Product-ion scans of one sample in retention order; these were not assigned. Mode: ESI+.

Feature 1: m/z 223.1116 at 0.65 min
91.0543 (3) 119.0735 (8) 120.0799 (26) 129.0711 (3) 131.0493 (3) 158.0961 (19) 163.0404 (3) 176.1076 (100) 177.1126 (10) 223.1142 (3)

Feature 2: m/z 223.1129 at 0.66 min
117.0634 (2) 118.0637 (4) 119.0730 (17) 120.0805 (19) 158.0953 (10) 159.9668 (2) 176.1073 (100) 177.1110 (29) 223.1139 (15)

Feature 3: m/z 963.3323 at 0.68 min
126.0562 (13) 168.0683 (12) 178.0452 (12) 186.0757 (19) 204.0861 (100) 205.0914 (16) 366.1422 (19) 400.1287 (25) 401.1339 (14) 963.3317 (13)

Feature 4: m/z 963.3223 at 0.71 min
126.0540 (9) 138.0535 (9) 186.0753 (19) 204.0865 (100) 205.0919 (9) 220.0696 (8) 366.1400 (12) 400.1176 (13) 418.1408 (14) 945.3259 (8)

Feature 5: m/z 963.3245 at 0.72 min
138.0558 (13) 144.0660 (9) 186.0756 (24) 187.0851 (9) 204.0866 (100) 205.0877 (10) 367.1396 (9) 400.1230 (28) 418.1396 (15) 945.3298 (9)

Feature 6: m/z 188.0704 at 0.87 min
114.0538 (33) 115.0571 (15) 117.0730 (8) 118.0639 (19) 142.0707 (9) 144.0798 (24) 145.0851 (8) 146.0583 (41) 181.9531 (16) 188.0680 (100)

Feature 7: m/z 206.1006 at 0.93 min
118.0654 (9) 130.0652 (2) 132.0806 (5) 143.0732 (3) 144.0804 (10) 146.0598 (34) 159.0914 (6) 170.0605 (3) 188.0708 (100) 189.0737 (12)

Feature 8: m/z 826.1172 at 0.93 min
188.0699 (24) 189.0734 (9) 205.0980 (21) 227.0258 (12) 477.9945 (10) 540.0019 (7) 622.0311 (100) 623.0286 (18) 656.8074 (7) 675.1125 (7)

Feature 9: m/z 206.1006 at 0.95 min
118.0647 (13) 132.0822 (3) 143.0730 (6) 144.0807 (13) 146.0597 (43) 147.0636 (4) 159.0916 (10) 170.0629 (3) 188.0708 (100) 189.0732 (9)

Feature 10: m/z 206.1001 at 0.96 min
118.0646 (9) 130.0643 (4) 132.0802 (6) 143.0728 (4) 144.0815 (8) 146.0601 (40) 159.0905 (7) 170.0620 (5) 188.0708 (100) 189.0748 (12)

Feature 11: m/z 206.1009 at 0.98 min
118.0653 (10) 132.0809 (4) 143.0750 (4) 144.0821 (11) 146.0602 (36) 147.0629 (2) 159.0908 (9) 170.0601 (5) 188.0710 (100) 189.0722 (11)

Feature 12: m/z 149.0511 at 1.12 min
99.0027 (15) 105.0349 (100) 122.0167 (28) 130.0852 (15) 132.0061 (47)

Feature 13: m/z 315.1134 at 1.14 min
105.0343 (10) 130.1566 (2) 149.0604 (100) 150.0623 (10) 174.0882 (2) 221.0698 (2) 249.0759 (3) 263.9748 (3) 268.9222 (3) 298.9496 (3)

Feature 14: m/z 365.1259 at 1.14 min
89.0583 (85) 144.9928 (100) 159.1145 (63) 162.9301 (76) 220.9304 (81) 261.0289 (71) 312.2202 (76) 323.9271 (98) 332.8874 (78) 347.1414 (71)

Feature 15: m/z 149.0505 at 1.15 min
102.9706 (24) 105.0339 (100) 125.0004 (20) 125.0197 (40) 126.9760 (30) 132.0032 (36)

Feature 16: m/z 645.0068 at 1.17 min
277.0107 (27) 298.9103 (26) 381.3782 (35) 386.4293 (27) 431.8951 (37) 446.8525 (35) 457.0917 (43) 496.3989 (32) 501.1314 (37) 645.0154 (100)

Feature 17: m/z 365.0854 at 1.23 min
105.0325 (4) 231.9865 (4) 244.0164 (4) 255.1039 (3) 309.1764 (4) 330.9570 (4) 345.0532 (4) 358.9669 (4) 360.1709 (3) 365.0825 (100)

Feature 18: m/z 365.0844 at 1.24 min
163.0398 (7) 219.0247 (5) 226.1416 (7) 299.0197 (9) 304.9755 (7) 307.9970 (8) 309.1946 (7) 323.0806 (6) 348.1954 (5) 365.0816 (100)

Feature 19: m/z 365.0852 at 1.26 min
180.9967 (4) 203.0173 (4) 204.1800 (4) 205.0755 (4) 314.9688 (4) 338.9551 (4) 343.8788 (3) 363.1244 (5) 363.1553 (4) 365.0847 (100)

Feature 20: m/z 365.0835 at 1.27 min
89.0705 (3) 93.0730 (3) 112.9928 (3) 163.0374 (3) 223.1554 (3) 224.0187 (4) 345.0142 (3) 363.1260 (3) 363.1678 (3) 365.0852 (100)

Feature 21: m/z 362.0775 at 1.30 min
83.0581 (11) 125.1035 (9) 163.0151 (10) 163.0398 (100) 163.0749 (8) 195.1112 (9) 211.0059 (9) 254.9916 (8) 265.0696 (9) 362.0785 (26)

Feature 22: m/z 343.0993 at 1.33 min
105.0315 (5) 145.0272 (10) 162.9932 (3) 163.0397 (100) 163.0762 (24) 164.0470 (6) 192.8882 (4) 307.0856 (8) 313.0425 (3) 325.0933 (17)

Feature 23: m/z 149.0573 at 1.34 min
105.0335 (44) 128.9962 (8) 130.0147 (8) 132.0047 (7) 149.0591 (100)

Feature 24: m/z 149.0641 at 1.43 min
83.9401 (3) 88.0127 (2) 95.0479 (6) 97.0306 (4) 104.0064 (4) 105.0341 (30) 122.0210 (14) 132.0065 (6) 135.0480 (3) 149.0602 (100)

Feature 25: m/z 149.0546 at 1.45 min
88.0108 (27) 105.0146 (23) 105.0346 (100) 108.9849 (24) 130.0078 (23) 139.9354 (21) 144.8474 (19) 145.8466 (17)

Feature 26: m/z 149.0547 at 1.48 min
102.9651 (48) 105.0320 (100) 122.0727 (60) 131.0485 (64) 132.0013 (46)

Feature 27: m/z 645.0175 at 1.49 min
177.0151 (73) 218.9998 (65) 222.9569 (95) 223.0193 (70) 262.0422 (70) 349.0134 (100) 375.4117 (76) 409.0269 (78) 525.9500 (78) 596.4285 (68)

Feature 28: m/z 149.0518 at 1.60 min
84.9618 (22) 91.0587 (9) 95.0943 (10) 105.0338 (100) 105.9627 (12) 122.0180 (13) 129.0276 (15) 130.0276 (12) 130.0881 (12) 132.1103 (18)

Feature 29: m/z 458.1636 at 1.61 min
134.0833 (15) 141.0721 (12) 163.0383 (100) 218.8864 (10) 303.1861 (10) 325.0964 (10) 331.2139 (11) 343.0154 (12) 387.8669 (12) 458.1595 (59)

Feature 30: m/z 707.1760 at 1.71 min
164.0432 (15) 339.0375 (23) 365.0844 (100) 366.0884 (24) 405.0274 (20) 453.0866 (11) 468.0182 (11) 534.1324 (15) 644.0172 (55) 645.0073 (12)

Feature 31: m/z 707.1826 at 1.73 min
163.0376 (22) 237.0080 (10) 252.0097 (8) 292.1078 (9) 365.0858 (100) 366.0868 (9) 403.3329 (9) 639.5137 (8) 643.9609 (11) 644.0082 (28)

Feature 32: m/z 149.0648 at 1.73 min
104.0121 (23) 104.0303 (22) 105.0333 (100) 110.0049 (27) 122.0176 (20) 125.0462 (20) 132.0006 (43) 133.0044 (20)

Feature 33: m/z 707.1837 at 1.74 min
125.0317 (9) 163.0397 (11) 285.0138 (8) 337.0275 (8) 365.0813 (100) 366.0427 (10) 366.0826 (18) 366.1373 (12) 644.0154 (43) 645.0254 (13)

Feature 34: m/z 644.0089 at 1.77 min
132.0699 (8) 252.9432 (9) 281.0618 (9) 371.0765 (9) 414.9176 (8) 439.5046 (8) 452.8988 (9) 483.4935 (14) 573.3151 (9) 644.0151 (100)

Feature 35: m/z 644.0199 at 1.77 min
165.0136 (76) 171.0410 (100) 229.0864 (84) 330.0860 (95) 335.2009 (89) 359.0060 (84) 425.0294 (84) 512.2467 (79) 560.9762 (74) 592.9495 (84)

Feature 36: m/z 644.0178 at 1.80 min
126.0538 (9) 240.9566 (9) 289.1040 (9) 375.7463 (11) 408.9637 (8) 520.4312 (13) 530.0203 (9) 547.6412 (9) 551.1458 (10) 644.0150 (100)

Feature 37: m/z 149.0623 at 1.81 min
76.9241 (5) 105.0312 (18) 122.0221 (5) 126.9941 (6) 149.0585 (100)

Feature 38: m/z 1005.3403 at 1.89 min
126.0536 (20) 186.0724 (40) 196.0634 (13) 204.0865 (100) 205.0933 (20) 366.1402 (24) 400.1251 (39) 418.1299 (17) 580.1929 (19) 894.5983 (14)

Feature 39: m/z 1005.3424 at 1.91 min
138.0553 (14) 168.0681 (14) 186.0777 (18) 204.0884 (100) 366.1394 (14) 400.1161 (24) 418.1390 (13) 580.1874 (10) 783.2537 (10) 989.3364 (12)

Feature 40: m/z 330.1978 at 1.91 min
86.0971 (12) 120.0829 (16) 149.0612 (100) 156.0626 (13) 156.0752 (15) 211.1401 (14) 255.1567 (14) 297.0233 (10) 311.0609 (14) 324.1356 (11)

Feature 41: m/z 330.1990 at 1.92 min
86.0949 (19) 105.0327 (12) 149.0596 (100) 156.0763 (28) 173.0940 (11) 183.1468 (19) 211.1459 (10) 274.1601 (17) 312.1971 (13) 322.7908 (13)

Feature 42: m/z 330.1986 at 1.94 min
86.0941 (9) 126.0556 (9) 149.0608 (100) 150.0605 (7) 156.0777 (36) 211.1432 (14) 225.1334 (7) 274.1554 (41) 281.0160 (7) 330.1959 (23)

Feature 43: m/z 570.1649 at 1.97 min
139.0375 (18) 163.0394 (100) 164.0436 (16) 181.0507 (15) 325.0916 (63) 337.1022 (21) 446.1077 (21) 447.1237 (24) 552.1540 (36) 553.1499 (21)

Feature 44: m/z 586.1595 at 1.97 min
117.0267 (11) 122.0270 (22) 163.0396 (100) 181.0464 (11) 307.0798 (26) 325.0934 (22) 406.9470 (10) 446.1097 (20) 568.1440 (17) 586.1582 (18)

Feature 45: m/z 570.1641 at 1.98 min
122.0291 (16) 135.0454 (18) 163.0387 (100) 325.0938 (67) 326.0934 (18) 431.1364 (22) 432.1322 (15) 446.1127 (21) 552.1502 (45) 553.1579 (17)

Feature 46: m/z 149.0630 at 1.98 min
105.0343 (21) 120.0759 (7) 122.0160 (6) 122.1166 (4) 132.0049 (13) 132.0884 (4) 139.0242 (7) 149.0614 (100)

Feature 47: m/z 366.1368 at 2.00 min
139.0576 (68) 166.9107 (71) 217.1348 (78) 276.1594 (83) 284.9229 (68) 307.0093 (100) 329.6754 (78) 333.9878 (78) 354.0897 (78) 359.1267 (73)

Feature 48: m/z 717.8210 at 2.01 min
126.0546 (21) 138.0548 (66) 168.0640 (32) 186.0770 (42) 204.0855 (72) 205.0891 (28) 366.1399 (100) 367.1504 (27) 571.2840 (17) 704.3643 (22)

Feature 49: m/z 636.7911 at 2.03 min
126.0543 (23) 138.0570 (31) 144.0672 (10) 168.0671 (16) 186.0755 (21) 204.0864 (100) 205.0896 (11) 244.1258 (10) 261.1212 (10) 360.1902 (11)

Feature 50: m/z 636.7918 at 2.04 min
126.0546 (19) 138.0555 (21) 144.0688 (9) 168.0665 (21) 186.0791 (15) 197.1333 (6) 204.0883 (100) 205.0891 (9) 233.1267 (8) 545.8627 (5)

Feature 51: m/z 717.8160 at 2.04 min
138.0554 (78) 144.0627 (16) 168.0638 (20) 187.0799 (18) 204.0875 (86) 232.9618 (13) 261.1236 (21) 366.1378 (100) 367.1382 (15) 704.3622 (29)

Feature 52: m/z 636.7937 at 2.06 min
126.0535 (16) 138.0535 (19) 168.0680 (14) 186.0770 (21) 204.0876 (100) 205.0913 (11) 337.1071 (11) 373.0471 (9) 498.5213 (9) 628.6937 (8)

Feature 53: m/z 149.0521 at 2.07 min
103.0540 (45) 105.0299 (100) 106.9592 (49) 107.0235 (68) 108.9599 (40) 122.0222 (62) 128.8692 (43) 130.0870 (96) 132.0044 (98)

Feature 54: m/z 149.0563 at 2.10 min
78.9952 (4) 105.0322 (21) 129.0246 (5) 130.0923 (5) 137.0249 (3) 139.9769 (4) 140.9521 (4) 149.0598 (100)

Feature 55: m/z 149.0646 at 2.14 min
74.9707 (23) 105.0335 (100) 106.0757 (31) 128.0207 (26) 131.9614 (24) 132.0008 (22)

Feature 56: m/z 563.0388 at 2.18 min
218.8909 (11) 275.9967 (9) 278.9859 (8) 293.0127 (100) 294.0183 (15) 295.0020 (10) 352.8566 (11) 361.1485 (9) 490.0691 (9) 557.2768 (8)

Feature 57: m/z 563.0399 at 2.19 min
227.1770 (8) 293.0150 (100) 294.0082 (9) 295.0078 (14) 311.0310 (13) 337.1030 (7) 362.9922 (7) 386.4447 (7) 404.1109 (8) 561.2343 (9)

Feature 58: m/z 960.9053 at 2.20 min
144.0631 (15) 168.0635 (11) 204.0850 (100) 270.9700 (11) 337.0978 (16) 440.1758 (12) 524.2116 (11) 584.8489 (12) 670.2679 (12) 898.3743 (15)

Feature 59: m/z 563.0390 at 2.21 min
156.0138 (8) 186.1131 (7) 271.0294 (12) 293.0149 (100) 293.9790 (8) 294.0187 (9) 295.0063 (12) 311.0251 (8) 393.1777 (8) 502.1674 (8)

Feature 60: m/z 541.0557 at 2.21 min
92.0417 (12) 156.0118 (92) 177.0555 (8) 270.9939 (8) 271.0328 (100) 271.1191 (10) 272.0361 (10) 273.0299 (10) 330.9147 (8) 496.4322 (8)

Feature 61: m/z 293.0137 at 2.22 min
121.0253 (9) 172.9543 (8) 173.0914 (10) 195.0262 (9) 203.1006 (8) 213.0715 (7) 228.9969 (9) 243.1172 (8) 251.0370 (13) 293.0172 (100)

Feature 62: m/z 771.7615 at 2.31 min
163.0624 (22) 178.0504 (41) 179.0345 (26) 238.0696 (42) 298.0972 (18) 400.1198 (100) 401.1284 (31) 418.1288 (25) 621.2145 (37) 622.2239 (20)

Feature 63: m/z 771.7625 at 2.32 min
160.0399 (9) 163.0400 (18) 178.0508 (12) 238.0704 (19) 340.1099 (9) 400.1259 (100) 401.1299 (11) 418.1307 (16) 621.2145 (28) 622.2132 (8)

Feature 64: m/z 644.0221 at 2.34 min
200.1268 (69) 347.7126 (56) 377.0387 (69) 446.0818 (71) 466.0428 (60) 476.4409 (65) 492.9683 (100) 495.0772 (58) 570.7269 (58) 604.0435 (58)

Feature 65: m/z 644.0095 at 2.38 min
92.9108 (10) 163.0378 (17) 217.0334 (11) 361.0737 (10) 366.1542 (12) 458.9919 (11) 513.1330 (11) 529.1407 (11) 546.3329 (13) 644.0131 (100)

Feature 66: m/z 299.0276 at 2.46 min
116.0258 (17) 136.0322 (15) 142.1250 (36) 148.0509 (19) 162.9510 (12) 183.1449 (13) 184.0053 (31) 239.2410 (9) 277.1565 (13) 299.0238 (100)

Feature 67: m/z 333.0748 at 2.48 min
89.0564 (9) 97.0268 (15) 105.0334 (18) 149.0595 (100) 150.0535 (8) 163.0438 (26) 219.0155 (14) 272.0529 (8) 290.0197 (9) 333.0760 (13)

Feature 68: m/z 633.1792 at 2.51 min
107.0483 (13) 233.0428 (11) 273.0673 (11) 456.7955 (11) 457.0275 (13) 510.4215 (15) 545.2503 (13) 617.2231 (13) 631.3582 (12) 633.1831 (100)

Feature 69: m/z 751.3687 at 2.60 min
126.0551 (13) 138.0557 (40) 168.0656 (27) 186.0751 (14) 187.1526 (9) 204.0879 (49) 366.1389 (100) 367.1422 (14) 545.2868 (16) 751.3713 (14)

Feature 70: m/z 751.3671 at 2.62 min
138.0547 (59) 168.0636 (32) 186.0767 (26) 204.0874 (77) 205.0875 (15) 366.1395 (100) 367.1395 (30) 545.2952 (34) 670.8452 (15) 751.3696 (15)

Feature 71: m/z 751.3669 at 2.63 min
126.0567 (14) 138.0540 (53) 168.0641 (31) 186.0750 (20) 199.1099 (14) 204.0870 (72) 366.1409 (100) 367.1434 (22) 545.2998 (17) 670.8460 (11)

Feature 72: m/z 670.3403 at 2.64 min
126.0536 (34) 138.0556 (28) 168.0741 (13) 186.0749 (45) 204.0868 (100) 337.0974 (15) 426.2332 (11) 508.9176 (14) 545.2910 (24) 622.0383 (19)

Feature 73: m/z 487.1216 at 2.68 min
117.0347 (3) 163.0400 (13) 164.0474 (3) 197.0106 (4) 237.0812 (2) 325.0945 (3) 414.1101 (3) 429.0930 (2) 484.1141 (2) 487.1213 (100)

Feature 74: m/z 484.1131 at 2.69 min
145.0293 (10) 163.0400 (100) 164.0413 (12) 165.0490 (7) 255.0221 (14) 273.0289 (12) 325.0875 (15) 337.1057 (9) 440.3613 (7) 484.1166 (18)

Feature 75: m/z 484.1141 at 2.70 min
123.0439 (13) 163.0380 (100) 164.0415 (13) 203.1139 (9) 305.0320 (9) 337.1047 (29) 403.1066 (10) 442.7060 (9) 457.0253 (12) 477.9361 (9)

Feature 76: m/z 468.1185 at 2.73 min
117.0329 (5) 145.0276 (11) 163.0400 (100) 164.0427 (22) 219.0156 (6) 265.0656 (5) 325.0898 (20) 399.0532 (5) 406.0925 (5) 468.1190 (31)

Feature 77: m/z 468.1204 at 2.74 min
135.0460 (21) 163.0408 (100) 164.0407 (14) 177.0565 (17) 273.0264 (11) 292.2081 (13) 307.0833 (21) 325.0895 (17) 448.1746 (9) 468.1143 (24)

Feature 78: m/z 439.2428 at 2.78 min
119.0502 (23) 147.0435 (100) 163.0380 (16) 168.0927 (21) 204.1007 (80) 275.1798 (19) 292.2035 (81) 382.7480 (12) 417.2100 (21) 439.2427 (66)

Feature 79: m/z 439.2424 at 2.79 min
146.1668 (12) 147.0438 (100) 204.1017 (91) 221.1264 (13) 275.1793 (17) 292.2036 (78) 293.2093 (20) 367.1688 (15) 421.2061 (15) 439.2461 (49)

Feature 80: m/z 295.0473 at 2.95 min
98.9767 (12) 123.0454 (15) 161.0094 (16) 163.0385 (100) 164.0425 (12) 179.0012 (26) 197.0122 (35) 201.0194 (11) 223.0234 (12) 252.0503 (13)

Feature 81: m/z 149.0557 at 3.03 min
83.0728 (19) 84.0344 (35) 105.0339 (100) 121.1036 (31) 122.0216 (30) 124.9930 (27) 131.0513 (21)

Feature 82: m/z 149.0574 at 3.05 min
95.0480 (4) 99.0023 (2) 105.0345 (10) 109.0740 (4) 126.9949 (2) 130.0845 (5) 149.0605 (100)

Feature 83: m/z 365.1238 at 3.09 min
123.0441 (80) 187.0534 (74) 201.1181 (94) 230.9596 (80) 283.1227 (91) 287.9947 (100) 309.0436 (77) 318.0823 (80) 330.0815 (91) 348.0667 (91)

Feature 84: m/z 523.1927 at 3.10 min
177.0543 (8) 238.0947 (12) 240.0882 (9) 241.0927 (7) 255.1137 (41) 256.1206 (15) 301.1180 (100) 302.1244 (21) 347.1618 (17) 459.1420 (13)

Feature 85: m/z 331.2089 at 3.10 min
149.0602 (100) 175.1478 (11) 177.0401 (8) 208.1271 (9) 210.9757 (10) 217.1051 (9) 233.9626 (11) 239.0753 (9) 241.0993 (25) 331.2094 (93)

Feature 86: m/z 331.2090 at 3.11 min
95.0493 (3) 132.1007 (4) 149.0584 (40) 183.0698 (3) 184.0121 (3) 213.1043 (3) 241.0300 (3) 329.1877 (6) 329.2401 (3) 331.2105 (100)

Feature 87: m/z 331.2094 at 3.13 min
149.0333 (4) 149.0596 (57) 150.0619 (6) 213.1081 (3) 239.0432 (3) 246.0737 (3) 291.0508 (4) 312.6752 (3) 329.1965 (18) 331.2082 (100)

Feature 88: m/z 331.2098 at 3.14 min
143.0591 (2) 149.0617 (37) 150.0632 (6) 171.1377 (2) 174.9938 (2) 175.0383 (3) 255.1206 (4) 256.1295 (3) 329.1945 (13) 331.2087 (100)

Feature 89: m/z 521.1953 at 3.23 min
227.1126 (17) 241.0994 (24) 255.1131 (75) 283.1089 (24) 301.1172 (45) 359.1396 (100) 360.1346 (17) 459.1408 (38) 477.1473 (16) 521.2012 (67)

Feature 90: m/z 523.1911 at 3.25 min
213.1032 (14) 226.0756 (17) 241.0954 (36) 255.1138 (12) 283.1065 (53) 284.1101 (13) 301.1194 (100) 302.1229 (23) 359.1424 (19) 521.1929 (12)

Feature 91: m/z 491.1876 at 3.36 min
256.0933 (17) 304.9981 (13) 336.0591 (12) 359.1379 (100) 360.1375 (25) 370.0253 (14) 391.1016 (12) 439.9668 (13) 489.2853 (14) 491.1942 (26)

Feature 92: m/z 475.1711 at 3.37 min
211.1239 (7) 212.1332 (7) 236.1041 (6) 239.1246 (7) 271.1416 (5) 283.1067 (9) 299.1398 (100) 300.1421 (19) 311.0348 (6) 475.1717 (54)

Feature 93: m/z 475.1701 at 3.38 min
181.0848 (9) 196.1254 (11) 211.1295 (13) 253.9998 (10) 299.1362 (100) 300.1456 (19) 309.1521 (9) 334.0979 (9) 423.0183 (9) 425.1450 (12)

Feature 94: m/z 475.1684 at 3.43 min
211.1252 (7) 212.1358 (7) 225.1028 (25) 230.1365 (7) 299.1387 (100) 300.1377 (23) 301.1349 (9) 371.0882 (7) 407.0168 (6) 475.1632 (29)

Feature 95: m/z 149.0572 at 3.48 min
97.9875 (9) 105.0336 (35) 106.0858 (6) 115.0002 (11) 132.0065 (6) 134.0381 (11) 138.0004 (9) 149.0607 (100)

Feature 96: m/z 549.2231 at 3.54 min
280.1355 (5) 292.9643 (4) 343.1128 (8) 361.0246 (4) 387.1729 (100) 388.1754 (16) 426.9744 (4) 456.1296 (5) 536.1101 (4) 549.2220 (26)

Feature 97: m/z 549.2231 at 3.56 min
110.0673 (4) 236.9243 (4) 290.9633 (4) 337.1093 (9) 343.1052 (16) 387.1718 (100) 388.1739 (32) 389.1756 (9) 417.8325 (5) 549.2222 (47)

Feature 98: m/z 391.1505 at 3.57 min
200.1062 (10) 214.0846 (8) 256.0989 (26) 284.0913 (20) 299.1442 (8) 301.1204 (8) 374.1239 (50) 389.1993 (8) 389.2513 (100) 391.1516 (21)

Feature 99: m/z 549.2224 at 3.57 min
197.0091 (4) 329.1043 (5) 337.1171 (5) 343.1122 (16) 387.1686 (100) 388.1206 (6) 388.1736 (15) 407.0703 (5) 459.1060 (5) 549.2249 (49)

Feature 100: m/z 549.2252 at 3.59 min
258.1466 (4) 343.1061 (16) 387.1003 (6) 387.1717 (100) 388.1720 (31) 389.1814 (4) 390.0948 (4) 427.5172 (4) 432.6671 (4) 549.2220 (52)

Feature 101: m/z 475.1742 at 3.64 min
200.1080 (9) 230.0329 (10) 255.1508 (10) 261.0228 (11) 299.0874 (9) 299.1404 (100) 300.1408 (38) 346.0821 (10) 469.0367 (10) 475.1796 (31)

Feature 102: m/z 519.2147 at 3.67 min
185.0632 (9) 279.0475 (11) 299.1486 (9) 343.1047 (31) 344.1038 (11) 363.9188 (9) 387.1706 (100) 388.1747 (19) 393.0955 (11) 519.2140 (42)

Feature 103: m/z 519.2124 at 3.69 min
137.0955 (6) 217.1466 (6) 239.9518 (7) 343.1037 (16) 344.1166 (15) 357.1170 (5) 387.1685 (100) 388.1743 (41) 477.9055 (5) 519.2163 (26)

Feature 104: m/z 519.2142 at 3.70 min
314.0386 (5) 329.9324 (4) 343.1091 (20) 344.1103 (7) 387.1709 (100) 388.1718 (44) 442.1050 (4) 443.1488 (4) 446.0326 (4) 519.2125 (45)

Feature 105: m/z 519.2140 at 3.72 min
197.0177 (5) 299.1370 (4) 343.1122 (14) 359.2407 (4) 387.1132 (5) 387.1707 (100) 388.1743 (26) 404.1042 (4) 501.2240 (5) 519.2114 (40)

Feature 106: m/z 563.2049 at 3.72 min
224.1367 (18) 343.1208 (10) 387.1318 (10) 387.1702 (100) 388.1743 (21) 389.1599 (12) 393.4104 (11) 412.2865 (12) 560.2729 (16) 563.1995 (51)

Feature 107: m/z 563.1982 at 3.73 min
271.2198 (8) 343.1074 (9) 352.9871 (10) 387.1717 (100) 388.1723 (28) 417.3867 (9) 434.5133 (8) 473.9403 (9) 561.1840 (9) 563.2016 (64)

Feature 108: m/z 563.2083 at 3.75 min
175.1507 (11) 210.0274 (13) 358.1308 (15) 382.1655 (15) 387.1694 (100) 388.1754 (55) 465.2831 (13) 489.2861 (11) 561.3445 (12) 563.2034 (43)

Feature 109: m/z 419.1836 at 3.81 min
227.1173 (21) 241.1037 (13) 253.1295 (14) 255.0389 (14) 255.1134 (69) 256.1090 (18) 283.1017 (13) 299.1388 (18) 373.1387 (100) 374.1481 (33)

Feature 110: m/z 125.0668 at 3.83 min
84.9612 (41) 102.9554 (31) 102.9685 (34) 108.0444 (100) 119.9515 (56) 125.0683 (46)

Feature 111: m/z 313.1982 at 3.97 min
141.0145 (8) 149.0590 (100) 168.0190 (6) 200.1057 (8) 201.0384 (6) 233.1385 (9) 255.1219 (8) 255.1683 (9) 309.6633 (6) 313.1967 (30)

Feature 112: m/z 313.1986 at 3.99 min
85.0279 (23) 105.0346 (9) 144.0986 (6) 149.0608 (100) 153.1236 (7) 230.0319 (7) 264.8891 (7) 272.1807 (8) 297.1252 (11) 313.1974 (60)

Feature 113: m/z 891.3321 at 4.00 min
297.1235 (40) 298.1240 (6) 583.1886 (5) 583.2532 (100) 584.2536 (18) 585.2511 (8) 759.2848 (15) 760.3035 (11) 761.2770 (8) 891.3271 (48)

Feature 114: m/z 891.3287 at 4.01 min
297.1242 (44) 298.1270 (7) 299.1330 (9) 317.1068 (5) 583.1965 (9) 583.2586 (100) 584.2551 (25) 797.3409 (7) 879.1118 (6) 891.3345 (59)

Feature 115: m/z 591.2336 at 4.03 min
343.1646 (6) 355.2594 (8) 361.1514 (5) 371.1411 (13) 415.2024 (100) 416.2068 (14) 587.9606 (6) 588.2342 (5) 589.3192 (7) 591.2372 (43)

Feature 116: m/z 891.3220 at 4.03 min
297.1223 (54) 313.1647 (16) 430.2309 (11) 583.2626 (100) 584.2572 (33) 619.1417 (13) 715.2960 (11) 759.3032 (12) 760.2938 (13) 794.1954 (15)

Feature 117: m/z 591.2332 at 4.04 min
126.0514 (5) 204.0918 (4) 338.1124 (6) 371.1435 (23) 415.2036 (100) 415.8421 (4) 416.1712 (6) 416.2083 (37) 589.2334 (5) 591.2341 (44)

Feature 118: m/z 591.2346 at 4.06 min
169.0351 (6) 204.0902 (12) 355.2659 (12) 356.2075 (5) 371.1401 (14) 373.2747 (6) 415.2049 (100) 416.2143 (23) 417.1990 (7) 591.2312 (55)

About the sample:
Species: Homo sapiens
MS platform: impact
Study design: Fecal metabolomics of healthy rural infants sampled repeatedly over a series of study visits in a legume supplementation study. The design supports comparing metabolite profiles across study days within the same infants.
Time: day 6
Clinical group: healthy
Extract: ethanol-water (9:1)
Material: feces
Method: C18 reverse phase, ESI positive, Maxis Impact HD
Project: Malawi Legume Study
